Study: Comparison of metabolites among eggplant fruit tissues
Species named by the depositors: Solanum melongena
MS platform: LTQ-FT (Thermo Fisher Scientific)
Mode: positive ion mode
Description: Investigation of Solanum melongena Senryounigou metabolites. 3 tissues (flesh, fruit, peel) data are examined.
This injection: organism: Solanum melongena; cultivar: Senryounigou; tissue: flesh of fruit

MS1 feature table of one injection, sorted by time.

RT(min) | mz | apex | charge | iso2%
2.42 | 379.039 | 1.5e3 | - | -
2.42 | 249.206 | 1.0e3 | - | -
2.42 | 1103.788 | 3.3e2 | - | -
2.42 | 380.012 | 3.2e2 | - | -
2.42 | 249.210 | 2.5e2 | - | -
2.47 | 611.288 | 7.6e2 | - | -
2.47 | 559.353 | 4.5e2 | - | -
2.47 | 377.031 | 3.8e2 | - | -
2.47 | 377.023 | 3.7e2 | - | -
2.47 | 811.947 | 3.0e2 | - | -
2.47 | 551.340 | 2.5e2 | - | -
2.52 | 625.291 | 4.7e2 | - | -
2.52 | 382.030 | 3.8e2 | - | -
2.52 | 1119.859 | 3.6e2 | - | -
2.58 | 810.528 | 3.0e2 | - | -
2.58 | 304.627 | 2.7e2 | - | -
2.58 | 378.054 | 2.6e2 | - | -
2.63 | 608.273 | 6.8e2 | - | -
2.63 | 1147.851 | 4.2e2 | - | -
2.68 | 224.186 | 5.2e2 | - | -
2.68 | 1119.599 | 3.5e2 | - | -
2.73 | 470.357 | 4.7e2 | - | -
2.73 | 469.339 | 3.1e2 | - | -
2.79 | 379.039 | 1.2e3 | - | -
2.79 | 392.286 | 5.6e2 | - | -
2.79 | 610.270 | 4.8e2 | - | -
2.79 | 1103.753 | 3.3e2 | - | -
2.89 | 1101.821 | 5.0e2 | - | -
2.89 | 376.010 | 3.7e2 | - | -
2.89 | 540.960 | 3.1e2 | - | -
2.94 | 818.916 | 4.8e2 | - | -
2.94 | 559.342 | 4.3e2 | - | -
2.94 | 559.353 | 3.8e2 | - | -
2.94 | 551.832 | 3.4e2 | - | -
2.94 | 294.258 | 2.3e2 | - | -
2.99 | 1118.772 | 1.1e3 | 1 | -
2.99 | 609.205 | 4.3e2 | - | -
2.99 | 391.269 | 3.3e2 | - | -
3.04 | 378.055 | 3.6e2 | - | -
3.04 | 405.212 | 3.1e2 | - | -
